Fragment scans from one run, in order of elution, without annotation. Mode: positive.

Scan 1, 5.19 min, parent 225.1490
81.070 51
83.086 22
85.029 999
93.070 37
95.049 30
95.086 73
99.044 204
105.070 29
107.086 139
109.065 79
109.101 49
119.086 38
121.101 106
123.044 32
123.081 106
123.117 593
124.076 23
125.096 65
133.101 27
137.096 29
139.076 22
139.112 49
147.081 24
147.117 29
149.096 75
151.076 107
161.096 48
165.091 44
165.128 43
167.107 125
179.107 77
183.138 88
189.128 23
207.102 72
207.138 873
225.149 271

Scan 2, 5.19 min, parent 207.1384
81.070 50
83.049 57
85.029 999
91.055 68
93.070 49
95.049 34
95.086 45
105.070 135
107.086 77
109.065 49
117.070 58
119.086 184
121.065 38
121.101 42
123.081 84
123.117 408
131.086 37
133.065 87
133.101 115
135.081 37
143.086 51
145.101 52
147.081 181
147.117 168
149.096 124
151.076 71
161.060 234
161.096 196
161.133 75
165.091 50
165.128 36
179.071 48
189.055 77
189.090 155
189.128 214
207.139 451

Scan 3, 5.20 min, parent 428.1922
135.081 168
162.128 265
163.075 160
176.144 218
177.151 255
227.108 161
241.123 178
269.117 238
273.112 222
283.133 238
287.129 338
297.112 179
301.144 335
311.128 186
315.123 328
319.118 200
319.155 231
329.139 556
329.176 197
333.134 294
343.119 168
347.112 184
347.149 575
351.145 270
357.134 313
357.171 165
361.129 213
365.123 219
365.161 385
375.144 775
375.182 198
379.140 216
393.116 188
393.155 999
410.270 297
411.169 450

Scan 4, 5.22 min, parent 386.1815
173.096 149
189.091 140
203.107 154
217.123 151
227.107 151
231.102 140
231.138 147
241.123 142
243.139 137
245.117 259
245.154 146
259.134 315
261.149 166
263.129 165
269.118 144
273.113 289
277.108 155
277.144 219
287.128 461
287.164 172
291.123 299
305.138 682
305.175 128
309.134 192
315.123 234
315.160 200
319.118 225
323.113 130
323.150 471
333.133 603
333.171 289
337.129 240
351.108 138
351.144 999
351.182 215
369.155 539

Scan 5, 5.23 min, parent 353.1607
105.070 319
109.065 443
119.086 307
123.081 352
133.102 306
145.101 445
157.102 385
159.118 347
161.096 365
171.117 386
173.096 457
173.133 305
187.112 418
189.091 386
201.091 347
201.128 343
203.107 339
215.108 520
229.087 310
229.122 604
233.117 360
243.102 361
243.138 652
247.133 396
257.117 449
261.111 307
261.149 387
271.133 707
275.129 504
289.144 882
307.154 365
317.139 837
335.112 383
335.150 999
336.146 566
353.160 920

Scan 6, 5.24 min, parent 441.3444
96.081 38
107.085 41
109.065 38
113.108 42
114.092 999
121.065 37
131.118 54
135.080 37
147.081 36
157.101 39
161.097 36
167.071 38
203.107 35
209.165 54
225.128 35
226.192 58
227.176 218
228.160 146
241.123 36
244.202 97
317.141 37
331.155 38
339.275 72
340.261 131
341.139 41
341.245 112
345.136 36
357.287 59
359.151 50
377.162 60
405.150 41
406.154 58
423.335 64
424.163 40
424.319 39
441.345 379

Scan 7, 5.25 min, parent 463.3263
81.070 42
83.049 37
93.070 24
95.050 49
97.065 37
105.070 45
107.086 24
109.065 57
119.086 38
121.065 40
121.102 40
123.081 52
125.060 41
133.101 24
135.080 33
145.102 42
147.081 44
159.081 44
171.117 23
173.097 23
175.076 23
177.092 23
179.071 23
199.113 24
203.107 37
307.134 33
325.146 39
339.124 35
353.143 27
353.177 30
381.171 48
399.184 41
445.148 48
445.197 68
447.350 41
463.327 999

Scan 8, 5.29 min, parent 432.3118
83.050 102
95.049 121
109.065 94
113.060 137
137.060 96
147.081 96
153.055 94
159.117 94
167.070 103
173.096 100
231.102 116
245.117 132
259.098 118
273.112 129
273.149 97
275.128 92
277.108 93
287.129 137
291.123 148
301.107 103
305.138 160
319.118 155
333.133 209
337.128 220
347.112 126
351.144 228
361.128 96
361.166 137
365.122 155
365.161 92
369.155 106
379.136 305
379.181 141
383.134 153
397.147 329
432.317 999

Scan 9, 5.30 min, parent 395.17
95.049 313
119.086 293
145.102 321
157.102 382
159.081 292
159.117 286
163.076 302
171.117 363
173.097 306
183.117 298
187.113 317
199.112 305
211.113 315
225.128 312
227.108 359
229.122 430
239.107 319
243.102 348
243.139 346
253.124 404
257.118 355
271.133 380
285.113 334
285.149 609
299.128 435
303.160 284
313.144 630
317.139 416
331.155 661
341.139 379
349.165 431
359.150 666
363.151 355
377.114 313
377.162 933
395.171 999

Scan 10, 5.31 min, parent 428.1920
89.060 221
135.081 188
203.107 133
241.123 169
245.118 133
255.139 143
259.132 147
269.117 205
273.113 158
283.133 207
287.128 244
297.112 149
301.107 170
301.144 266
305.139 174
315.123 264
319.154 156
329.139 348
329.175 149
333.133 292
343.119 133
347.112 133
347.150 545
351.144 248
357.134 237
357.171 161
361.129 200
365.160 395
375.144 523
375.182 193
379.139 214
393.116 169
393.155 999
393.194 150
411.169 360
428.195 180

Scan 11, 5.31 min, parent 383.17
109.065 179
119.086 227
133.102 194
135.081 189
145.101 200
161.097 183
171.117 189
173.096 227
177.091 182
185.097 195
187.112 195
189.092 220
201.091 181
213.128 196
215.108 174
217.123 221
227.108 181
231.102 177
231.138 195
241.123 230
245.117 192
259.096 181
259.133 258
273.115 218
273.148 221
287.128 297
301.144 392
305.139 231
319.118 189
319.155 377
329.139 202
347.149 405
348.152 245
365.161 358
366.162 193
383.168 999

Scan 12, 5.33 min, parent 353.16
95.049 322
119.086 337
133.101 324
145.102 336
157.102 391
159.081 429
159.117 443
161.096 380
171.116 387
173.096 457
177.091 320
187.112 500
189.091 325
201.128 333
203.107 383
211.113 378
215.107 465
217.123 303
229.123 562
233.117 324
243.102 354
243.138 559
247.133 345
257.118 536
261.149 318
271.133 636
275.129 463
289.144 999
299.129 379
304.118 318
307.155 402
317.139 976
317.176 320
335.150 989
336.148 330
353.159 955

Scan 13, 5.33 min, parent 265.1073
105.070 121
107.086 133
109.065 132
119.086 174
131.086 162
133.101 126
135.081 124
143.050 195
145.102 209
147.081 107
149.024 999
149.097 114
159.081 168
159.117 236
161.097 145
163.076 129
173.096 152
173.133 104
177.092 157
187.040 121
187.076 108
187.112 160
191.106 138
201.091 124
201.128 156
205.087 183
205.122 432
207.065 328
219.102 215
219.138 196
229.122 135
233.095 246
247.060 174
247.096 262
247.132 278
265.107 450

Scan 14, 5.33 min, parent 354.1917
123.081 65
133.101 55
147.081 55
159.081 63
171.117 65
173.097 140
175.112 148
185.133 57
187.112 75
213.128 95
217.123 65
229.123 57
231.138 97
241.123 65
255.138 184
257.154 85
259.133 136
273.113 94
273.149 207
275.164 168
276.125 73
277.144 74
283.133 135
290.143 60
291.123 131
291.159 102
301.144 313
304.119 58
319.118 151
319.154 371
322.129 94
336.147 104
336.183 73
337.128 153
337.165 999
354.195 224

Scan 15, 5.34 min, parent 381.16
107.086 310
147.081 344
157.101 424
159.117 391
161.096 309
171.117 364
173.096 373
175.112 337
183.117 391
187.112 322
197.133 314
199.112 349
201.091 333
211.112 332
215.107 510
225.128 308
229.123 437
243.101 371
243.138 483
253.124 320
257.117 521
271.133 620
275.128 379
285.113 394
289.144 459
299.128 514
299.164 405
303.123 386
317.139 999
317.175 437
335.150 422
345.052 558
345.134 515
345.171 475
363.142 922
363.183 380

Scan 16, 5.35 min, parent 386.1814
157.102 133
173.096 113
187.112 123
201.128 114
203.107 143
217.122 159
227.107 124
231.102 158
231.138 171
233.117 117
241.123 135
245.117 273
259.133 271
263.128 196
273.113 257
277.108 123
277.144 182
287.128 360
287.164 148
291.123 289
301.107 121
305.139 639
305.175 155
309.134 170
315.123 181
315.160 167
319.118 189
323.113 132
323.150 423
333.134 568
333.170 265
337.129 268
351.107 115
351.145 999
351.182 194
369.155 515

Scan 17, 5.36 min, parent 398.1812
199.112 125
201.092 116
213.127 118
215.107 128
227.143 123
229.123 164
243.139 189
255.138 123
257.117 191
257.153 116
261.113 111
271.133 276
273.149 138
275.128 182
285.113 161
285.148 111
289.144 219
299.128 306
299.164 182
303.123 236
303.159 118
317.139 518
317.175 165
321.134 158
327.122 160
327.160 160
335.149 430
345.133 438
345.171 339
349.127 150
349.166 120
363.144 999
363.182 293
380.174 119
381.154 652
398.185 166

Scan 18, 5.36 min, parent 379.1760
107.086 243
119.086 242
133.102 229
157.102 301
159.081 258
169.102 259
171.117 302
173.097 324
183.117 243
185.096 232
187.112 242
203.107 230
213.093 230
213.128 268
215.107 279
227.108 276
241.123 417
245.117 262
255.102 233
255.138 311
269.120 271
269.154 374
273.112 273
273.147 254
283.133 308
287.129 263
297.148 384
301.144 331
315.124 327
315.159 669
333.134 299
333.171 404
343.155 518
361.128 425
361.167 660
379.177 999

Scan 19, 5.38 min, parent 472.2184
95.049 306
107.086 341
109.065 334
133.102 345
141.128 320
169.122 610
215.108 343
271.132 290
299.127 394
309.148 298
313.143 366
327.159 410
331.155 373
341.139 321
345.134 327
345.170 316
355.155 338
359.149 557
360.217 618
373.127 298
373.165 648
377.162 386
387.148 346
391.129 403
391.181 655
401.160 549
405.158 405
409.149 307
419.129 287
419.173 999
423.167 323
437.138 551
437.191 947
440.174 814
447.347 532
454.328 295

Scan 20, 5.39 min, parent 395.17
109.065 266
119.086 279
133.101 262
157.101 394
161.097 305
163.076 257
173.097 324
183.117 307
185.097 280
187.113 263
199.112 289
211.113 320
215.107 322
227.108 287
229.122 381
241.122 262
243.138 420
253.123 281
257.091 260
257.118 322
257.154 283
267.138 314
271.133 401
285.149 483
299.128 350
303.159 295
313.143 562
317.140 413
331.119 381
331.160 518
349.165 347
359.149 701
363.152 313
377.160 647
378.158 282
395.171 999

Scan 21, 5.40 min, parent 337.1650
107.086 236
109.065 234
119.086 218
131.086 227
143.086 219
145.101 280
157.101 309
161.096 232
171.117 301
173.097 310
175.112 215
185.096 251
185.132 256
187.112 242
189.091 218
199.112 291
203.107 323
213.091 219
213.127 331
217.121 239
227.107 246
231.102 265
231.138 318
245.117 281
245.153 286
255.138 271
259.133 310
273.113 293
273.149 497
291.123 302
291.160 313
301.144 487
305.149 273
319.118 313
319.155 508
337.166 999

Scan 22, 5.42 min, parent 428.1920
83.049 184
97.065 187
109.065 181
215.107 179
227.108 239
241.122 202
243.138 188
245.117 186
259.133 186
269.118 189
273.112 194
283.133 269
287.128 313
301.144 379
305.138 194
311.128 188
315.123 329
319.117 195
319.154 225
329.138 537
329.175 197
333.133 410
343.118 194
347.149 679
351.145 279
357.133 274
357.171 187
361.129 239
365.160 425
375.145 625
375.182 279
379.136 293
393.154 999
393.194 277
411.168 540
428.197 205

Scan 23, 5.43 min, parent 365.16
109.065 245
119.086 274
145.101 266
147.081 241
157.101 360
159.081 269
159.117 253
161.097 268
171.117 407
173.096 338
173.133 246
175.112 226
185.097 254
187.112 246
199.112 329
203.107 250
213.129 324
217.123 286
227.107 399
229.123 239
241.123 459
243.138 234
255.138 469
259.133 281
269.118 304
273.149 369
283.133 517
287.128 384
301.144 730
305.140 289
319.155 408
329.139 563
329.175 272
347.150 726
347.187 330
365.158 999

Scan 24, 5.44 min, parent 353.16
83.049 252
107.085 253
109.065 375
119.086 310
123.081 260
145.101 306
159.081 279
159.117 303
161.096 315
171.117 320
173.096 313
177.091 265
187.112 417
189.092 284
191.106 254
201.091 303
201.127 321
203.107 274
215.107 402
217.123 281
229.123 478
243.138 460
247.132 300
257.117 335
261.113 271
261.149 248
271.133 528
275.128 396
289.144 676
293.139 252
299.128 280
307.154 490
317.139 641
335.150 722
336.148 298
353.159 999

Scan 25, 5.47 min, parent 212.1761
152.144 397
170.154 999
212.176 772

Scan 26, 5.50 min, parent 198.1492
109.101 44
110.097 60
136.022 17
137.096 24
138.092 35
152.144 218
170.154 27
179.994 14
180.139 650
198.149 999

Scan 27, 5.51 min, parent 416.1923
107.086 199
173.096 252
189.092 201
211.114 206
215.108 291
229.123 260
233.117 203
243.102 224
257.118 284
261.113 251
271.133 230
275.128 363
285.112 228
289.108 260
289.144 393
293.138 274
299.128 215
303.123 494
307.118 260
307.155 252
317.139 573
317.175 234
321.134 484
331.117 352
335.112 220
335.149 731
339.144 319
345.135 260
345.170 294
349.129 395
353.160 491
363.144 692
363.181 310
367.140 303
381.154 999
399.167 402

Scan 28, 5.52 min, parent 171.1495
83.086 127
89.071 770
171.149 999

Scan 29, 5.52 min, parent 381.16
107.086 402
145.101 502
157.102 531
159.081 389
161.096 399
171.117 411
173.096 484
185.133 393
187.112 542
189.092 389
199.113 394
203.108 424
211.113 441
213.128 400
215.107 571
225.129 401
229.123 670
243.102 443
243.139 557
257.118 701
271.134 621
275.128 462
285.113 491
285.149 412
289.144 446
299.128 732
299.164 479
303.123 569
317.139 850
317.175 548
335.150 514
345.133 749
345.171 607
363.144 999
363.182 644
364.184 424

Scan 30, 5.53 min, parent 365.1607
119.086 191
135.081 184
145.102 182
157.101 283
171.117 227
173.096 239
183.117 176
185.097 179
185.133 168
187.112 196
199.112 251
203.107 171
213.092 180
213.127 243
215.107 172
217.122 199
227.107 286
227.143 198
229.123 174
231.138 197
241.123 260
245.117 181
255.138 263
259.133 307
269.117 181
273.149 251
283.133 248
287.128 257
301.144 456
305.140 176
319.155 319
329.139 338
329.176 195
347.151 537
347.187 214
365.159 999

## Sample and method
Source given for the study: environmental samples
Instrument: Q Exactive
Study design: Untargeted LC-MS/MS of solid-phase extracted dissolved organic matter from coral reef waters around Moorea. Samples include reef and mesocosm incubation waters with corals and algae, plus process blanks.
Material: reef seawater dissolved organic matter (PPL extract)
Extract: solid-phase extraction (PPL)
Setting: coral reef, Moorea
Project: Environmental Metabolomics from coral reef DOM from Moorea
